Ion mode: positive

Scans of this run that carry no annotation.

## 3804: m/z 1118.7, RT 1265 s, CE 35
894.3 ... 100%
892.8 ... 58%
443.8 ... 42%
798.3 ... 18%
1100.5 ... 15%
475.7 ... 14%

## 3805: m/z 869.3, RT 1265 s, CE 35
369.1 ... 100%
339.1 ... 39%
501.0 ... 39%
707.0 ... 11%
351.2 ... 10%
321.0 ... 6%
531.1 ... 5%
830.6 ... 4%

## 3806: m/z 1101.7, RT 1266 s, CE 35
665.3 ... 100%
647.3 ... 32%
1083.6 ... 27%
485.3 ... 17%
1043.3 ... 16%
607.3 ... 9%
486.3 ... 8%
970.4 ... 5%
891.4 ... 5%
988.5 ... 5%
504.3 ... 4%
892.4 ... 4%

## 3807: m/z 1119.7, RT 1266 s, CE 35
1053.9 ... 100%
1033.7 ... 15%
962.3 ... 12%
1055.4 ... 6%
893.5 ... 5%

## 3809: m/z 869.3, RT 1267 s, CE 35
369.0 ... 100%
339.1 ... 67%
501.0 ... 67%
706.9 ... 18%
351.1 ... 13%
321.1 ... 13%
794.1 ... 6%
531.0 ... 5%
850.3 ... 5%
705.7 ... 4%

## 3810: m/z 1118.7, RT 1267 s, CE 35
893.7 ... 100%
1055.0 ... 25%
1004.9 ... 23%
894.5 ... 13%
1101.5 ... 12%
891.9 ... 12%
980.7 ... 6%

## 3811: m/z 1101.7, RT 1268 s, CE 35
665.3 ... 100%
1083.6 ... 33%
647.3 ... 28%
1043.5 ... 19%
485.3 ... 18%
891.5 ... 11%
607.3 ... 10%
892.4 ... 7%
486.3 ... 7%
970.5 ... 5%
339.2 ... 5%
988.4 ... 4%

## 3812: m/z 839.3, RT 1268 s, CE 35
369.0 ... 100%
471.0 ... 94%
707.8 ... 25%
821.5 ... 16%
309.1 ... 14%
350.9 ... 12%
806.3 ... 11%
711.0 ... 9%
764.9 ... 9%
709.3 ... 9%
676.8 ... 8%
625.7 ... 8%
625.0 ... 7%
822.3 ... 7%
803.4 ... 7%
421.0 ... 6%
369.6 ... 5%
640.1 ... 5%
699.5 ... 5%
689.4 ... 4%

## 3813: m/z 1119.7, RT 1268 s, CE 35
1078.4 ... 100%
810.5 ... 59%
895.5 ... 58%
911.8 ... 58%
957.6 ... 54%
820.3 ... 34%
893.4 ... 31%
646.7 ... 12%

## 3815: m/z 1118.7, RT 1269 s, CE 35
894.4 ... 100%
962.5 ... 65%
900.9 ... 64%
1060.6 ... 41%
956.2 ... 23%
892.5 ... 22%
1090.3 ... 15%

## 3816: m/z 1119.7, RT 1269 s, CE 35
952.4 ... 100%
352.2 ... 91%
659.5 ... 89%
1091.7 ... 88%
957.1 ... 82%
772.1 ... 75%
895.2 ... 38%
568.9 ... 28%
826.8 ... 28%

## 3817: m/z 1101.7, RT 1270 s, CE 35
665.2 ... 100%
1083.5 ... 29%
647.3 ... 27%
485.3 ... 18%
1043.4 ... 16%
607.4 ... 11%
486.3 ... 8%
892.3 ... 8%
339.3 ... 6%
891.4 ... 5%
632.3 ... 4%
970.4 ... 4%
504.3 ... 4%

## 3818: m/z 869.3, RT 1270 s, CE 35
500.9 ... 100%
369.1 ... 84%
339.2 ... 70%
706.9 ... 36%
350.9 ... 29%
837.4 ... 28%
718.3 ... 11%
740.5 ... 11%
621.1 ... 10%
833.7 ... 10%
829.9 ... 10%
627.2 ... 9%
385.3 ... 7%
268.5 ... 7%
823.2 ... 7%
794.5 ... 6%
537.8 ... 6%
531.1 ... 5%
558.4 ... 5%
315.1 ... 4%
386.4 ... 4%
737.8 ... 4%

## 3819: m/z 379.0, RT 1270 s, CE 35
311.0 ... 100%
310.0 ... 39%

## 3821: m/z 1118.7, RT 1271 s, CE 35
894.3 ... 100%
1008.6 ... 54%
666.6 ... 29%
664.4 ... 28%
615.8 ... 24%
969.6 ... 13%

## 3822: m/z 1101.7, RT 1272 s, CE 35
665.3 ... 100%
1083.6 ... 32%
647.2 ... 29%
1043.5 ... 20%
485.3 ... 16%
607.4 ... 7%
892.5 ... 5%
970.6 ... 5%
486.3 ... 5%
504.2 ... 5%
514.4 ... 5%
891.4 ... 4%
339.2 ... 4%

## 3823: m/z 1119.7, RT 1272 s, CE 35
1101.3 ... 100%
631.4 ... 99%
1078.4 ... 62%
939.3 ... 53%
957.8 ... 36%
910.6 ... 30%
524.1 ... 24%
1005.8 ... 23%
1102.2 ... 13%
572.5 ... 11%

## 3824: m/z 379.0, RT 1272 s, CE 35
311.0 ... 100%
310.0 ... 31%

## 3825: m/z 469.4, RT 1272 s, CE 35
451.0 ... 100%
422.8 ... 22%
420.2 ... 12%
433.2 ... 11%
413.2 ... 9%
387.6 ... 9%
434.2 ... 7%
460.2 ... 5%
379.0 ... 4%
338.3 ... 4%
301.4 ... 4%

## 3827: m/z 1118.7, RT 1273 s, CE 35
1100.0 ... 100%
1075.5 ... 95%
760.2 ... 67%
695.0 ... 46%
416.1 ... 34%
536.4 ... 32%
762.4 ... 31%
989.1 ... 30%
1008.6 ... 22%
759.4 ... 20%

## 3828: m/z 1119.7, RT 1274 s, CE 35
957.2 ... 100%
971.8 ... 42%
1091.1 ... 28%
1092.8 ... 17%
972.5 ... 12%

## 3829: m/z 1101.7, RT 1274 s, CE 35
665.3 ... 100%
1083.6 ... 32%
647.2 ... 31%
485.3 ... 19%
1043.4 ... 18%
607.3 ... 9%
891.4 ... 8%
486.3 ... 8%
339.1 ... 7%
504.3 ... 7%
988.6 ... 5%
892.3 ... 4%
970.5 ... 4%
745.2 ... 4%
1073.6 ... 4%

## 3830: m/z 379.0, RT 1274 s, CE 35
311.0 ... 100%
310.0 ... 31%

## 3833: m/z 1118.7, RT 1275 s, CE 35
861.1 ... 100%
1100.4 ... 87%
926.2 ... 85%
761.1 ... 80%
1077.4 ... 56%
538.6 ... 45%
760.1 ... 41%
833.4 ... 35%
763.3 ... 33%
894.0 ... 22%

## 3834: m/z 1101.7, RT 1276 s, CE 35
665.3 ... 100%
1083.6 ... 37%
647.4 ... 24%
1043.5 ... 21%
485.2 ... 20%
891.5 ... 11%
486.1 ... 8%
970.6 ... 8%
607.3 ... 8%
339.1 ... 4%
504.3 ... 4%
892.5 ... 4%

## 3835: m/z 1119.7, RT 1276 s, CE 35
1078.7 ... 100%
575.1 ... 67%
891.8 ... 62%
630.4 ... 61%
1073.0 ... 40%
354.2 ... 40%
1055.3 ... 30%
1039.0 ... 19%
916.2 ... 16%
763.1 ... 13%

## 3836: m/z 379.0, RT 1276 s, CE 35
311.0 ... 100%
310.0 ... 33%

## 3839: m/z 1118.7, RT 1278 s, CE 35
650.4 ... 100%
1082.3 ... 69%
1083.0 ... 67%
1074.4 ... 66%
762.1 ... 65%
761.2 ... 52%
402.2 ... 19%
759.1 ... 14%
521.6 ... 12%

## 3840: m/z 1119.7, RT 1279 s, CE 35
1039.1 ... 100%
1101.3 ... 55%
1097.5 ... 35%
990.8 ... 29%
1082.5 ... 27%
859.4 ... 13%

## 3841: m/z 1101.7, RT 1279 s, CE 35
665.3 ... 100%
647.3 ... 31%
1083.7 ... 26%
485.2 ... 17%
1043.3 ... 15%
607.2 ... 11%
891.5 ... 8%
339.1 ... 7%
486.3 ... 6%
988.5 ... 6%
892.4 ... 5%
632.4 ... 5%
504.2 ... 5%
970.5 ... 5%
514.3 ... 4%

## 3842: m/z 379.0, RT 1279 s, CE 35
311.0 ... 100%
310.0 ... 32%

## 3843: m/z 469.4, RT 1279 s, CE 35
451.1 ... 100%
340.2 ... 41%
339.2 ... 35%
388.0 ... 32%
433.4 ... 26%
307.2 ... 24%
381.3 ... 19%
416.8 ... 16%
330.7 ... 15%
324.6 ... 13%
317.2 ... 12%
356.9 ... 10%
454.1 ... 10%
423.3 ... 10%
452.1 ... 9%
410.3 ... 9%
206.1 ... 8%
372.7 ... 8%
364.1 ... 8%
308.2 ... 8%
453.2 ... 8%
322.0 ... 7%

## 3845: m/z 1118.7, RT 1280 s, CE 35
1098.0 ... 100%
631.8 ... 95%
761.2 ... 65%
357.3 ... 55%
1082.5 ... 47%
1059.2 ... 39%
952.3 ... 27%
368.5 ... 23%
608.3 ... 22%
732.4 ... 21%
1022.9 ... 16%

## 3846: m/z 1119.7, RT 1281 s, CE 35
874.8 ... 100%
1009.3 ... 93%
761.3 ... 88%
828.5 ... 50%
1020.4 ... 31%
713.4 ... 27%
1067.8 ... 26%
636.0 ... 23%
840.0 ... 22%
1091.8 ... 21%
909.3 ... 20%
854.4 ... 13%
763.5 ... 13%

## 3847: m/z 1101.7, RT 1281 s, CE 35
665.2 ... 100%
1083.5 ... 31%
647.3 ... 30%
1043.5 ... 20%
485.3 ... 20%
607.3 ... 15%
486.3 ... 8%
891.3 ... 7%
892.4 ... 6%
970.4 ... 6%
598.3 ... 5%
339.3 ... 4%

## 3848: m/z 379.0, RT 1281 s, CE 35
310.9 ... 100%
309.9 ... 28%

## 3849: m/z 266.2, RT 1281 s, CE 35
238.0 ... 100%
202.1 ... 46%
251.0 ... 23%
249.1 ... 13%
174.1 ... 9%
166.1 ... 7%
178.1 ... 5%
223.1 ... 5%
250.1 ... 5%
248.1 ... 4%
167.2 ... 4%

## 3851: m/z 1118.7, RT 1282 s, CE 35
1085.9 ... 100%
708.1 ... 31%
688.5 ... 13%
561.4 ... 11%
912.8 ... 11%
736.2 ... 8%

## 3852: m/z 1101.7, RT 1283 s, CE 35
665.2 ... 100%
1083.5 ... 27%
647.3 ... 26%
1043.4 ... 17%
485.3 ... 17%
607.3 ... 10%
486.3 ... 10%
892.3 ... 8%
339.3 ... 5%
536.2 ... 4%

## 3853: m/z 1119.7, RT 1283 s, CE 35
1087.3 ... 100%
999.4 ... 77%
588.0 ... 75%
1083.1 ... 59%
930.9 ... 41%
761.5 ... 39%
1101.6 ... 28%
700.4 ... 18%
786.6 ... 14%

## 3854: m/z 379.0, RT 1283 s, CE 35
310.9 ... 100%
310.0 ... 32%

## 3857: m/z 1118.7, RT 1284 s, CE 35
1053.4 ... 100%
894.2 ... 60%
501.2 ... 34%

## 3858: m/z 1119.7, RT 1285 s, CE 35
683.3 ... 100%
1092.5 ... 91%
1042.6 ... 79%
811.0 ... 67%
1101.3 ... 67%
1009.7 ... 38%
812.1 ... 25%
964.4 ... 24%
895.3 ... 24%

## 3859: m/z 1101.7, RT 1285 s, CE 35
665.2 ... 100%
647.3 ... 27%
1083.5 ... 27%
485.2 ... 18%
1043.5 ... 14%
607.2 ... 8%
891.4 ... 7%
970.4 ... 6%
486.2 ... 6%
892.4 ... 6%
504.3 ... 6%
339.3 ... 5%

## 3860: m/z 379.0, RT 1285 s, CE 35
311.0 ... 100%
310.0 ... 31%

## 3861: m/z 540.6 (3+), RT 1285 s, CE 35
679.0 ... 100%
219.2 ... 76%
745.3 ... 74%
718.0 ... 52%
466.3 ... 51%
491.9 ... 51%
491.1 ... 48%
469.3 ... 47%
460.1 ... 43%
421.3 ... 35%
200.8 ... 33%
625.6 ... 31%
510.9 ... 31%
494.2 ... 29%
441.4 ... 28%
523.2 ... 25%
398.4 ... 25%
522.1 ... 24%
512.8 ... 18%
310.1 ... 18%
505.1 ... 14%
479.4 ... 13%

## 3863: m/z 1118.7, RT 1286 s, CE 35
978.3 ... 100%
1100.0 ... 68%
541.9 ... 60%
925.4 ... 41%
759.4 ... 23%
1082.0 ... 21%
929.5 ... 15%

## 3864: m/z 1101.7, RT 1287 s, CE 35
665.3 ... 100%
1083.6 ... 33%
647.4 ... 26%
485.3 ... 21%
1043.4 ... 18%
607.4 ... 11%
486.3 ... 8%
891.5 ... 8%
970.5 ... 5%
892.5 ... 5%
988.4 ... 5%
632.4 ... 5%
504.3 ... 4%

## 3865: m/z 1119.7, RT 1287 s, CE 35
1101.5 ... 100%
1083.3 ... 93%
838.4 ... 64%
923.0 ... 60%
957.5 ... 55%
906.5 ... 51%
962.6 ... 43%
1069.4 ... 41%
575.2 ... 34%
980.5 ... 32%
1038.9 ... 29%

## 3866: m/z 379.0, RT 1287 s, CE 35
310.9 ... 100%
310.1 ... 39%

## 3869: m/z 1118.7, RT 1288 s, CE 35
585.4 ... 100%
1096.0 ... 59%
938.4 ... 42%
603.6 ... 37%
879.1 ... 37%
668.6 ... 30%
893.6 ... 28%
1016.7 ... 23%

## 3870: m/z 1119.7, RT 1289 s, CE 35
1086.8 ... 100%
817.3 ... 73%
1029.7 ... 72%
469.5 ... 68%
769.7 ... 64%
705.8 ... 49%
1051.4 ... 48%
1075.6 ... 48%

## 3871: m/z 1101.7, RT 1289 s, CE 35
665.3 ... 100%
1083.6 ... 30%
647.3 ... 28%
485.3 ... 16%
1043.5 ... 15%
607.3 ... 10%
486.3 ... 9%
970.4 ... 6%
891.5 ... 6%
892.5 ... 6%
339.2 ... 5%
988.5 ... 5%
632.4 ... 4%

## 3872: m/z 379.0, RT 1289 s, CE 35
311.0 ... 100%
310.0 ... 31%

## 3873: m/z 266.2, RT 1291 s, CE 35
237.9 ... 100%
202.0 ... 67%
251.0 ... 29%
249.2 ... 22%
166.2 ... 19%
167.1 ... 13%
248.4 ... 6%
174.2 ... 5%
222.2 ... 5%
250.0 ... 4%
223.1 ... 4%
225.0 ... 4%

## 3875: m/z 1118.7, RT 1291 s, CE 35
977.2 ... 100%
623.6 ... 96%
1064.5 ... 59%
858.2 ... 48%
696.4 ... 29%
644.2 ... 27%

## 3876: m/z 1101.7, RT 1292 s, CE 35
665.4 ... 100%
647.3 ... 31%
1083.5 ... 27%
1043.4 ... 18%
485.3 ... 17%
607.3 ... 9%
891.3 ... 7%
486.3 ... 7%
970.4 ... 7%
892.3 ... 6%
504.3 ... 5%
339.1 ... 4%
988.5 ... 4%
632.2 ... 4%

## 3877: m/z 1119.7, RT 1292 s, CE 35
875.0 ... 100%
1089.8 ... 48%
599.0 ... 34%
866.2 ... 17%
587.8 ... 12%
649.1 ... 9%

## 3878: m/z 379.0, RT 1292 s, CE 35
310.9 ... 100%
310.1 ... 42%

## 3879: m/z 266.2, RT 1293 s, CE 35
238.1 ... 100%
202.0 ... 51%
250.8 ... 34%
166.1 ... 10%
249.1 ... 9%
167.1 ... 9%
239.0 ... 8%
248.0 ... 6%
203.0 ... 5%

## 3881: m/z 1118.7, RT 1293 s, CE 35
1027.2 ... 100%
1087.1 ... 49%
448.7 ... 41%
946.1 ... 27%
1100.9 ... 10%

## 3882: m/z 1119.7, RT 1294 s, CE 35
1102.4 ... 100%
739.3 ... 53%
1091.7 ... 52%
519.2 ... 43%
1069.3 ... 43%

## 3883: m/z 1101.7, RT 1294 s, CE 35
665.3 ... 100%
1083.5 ... 34%
647.3 ... 28%
1043.3 ... 18%
485.3 ... 17%
607.3 ... 12%
891.4 ... 8%
486.2 ... 8%
892.3 ... 7%
339.1 ... 6%
970.5 ... 6%
504.2 ... 5%
357.3 ... 5%
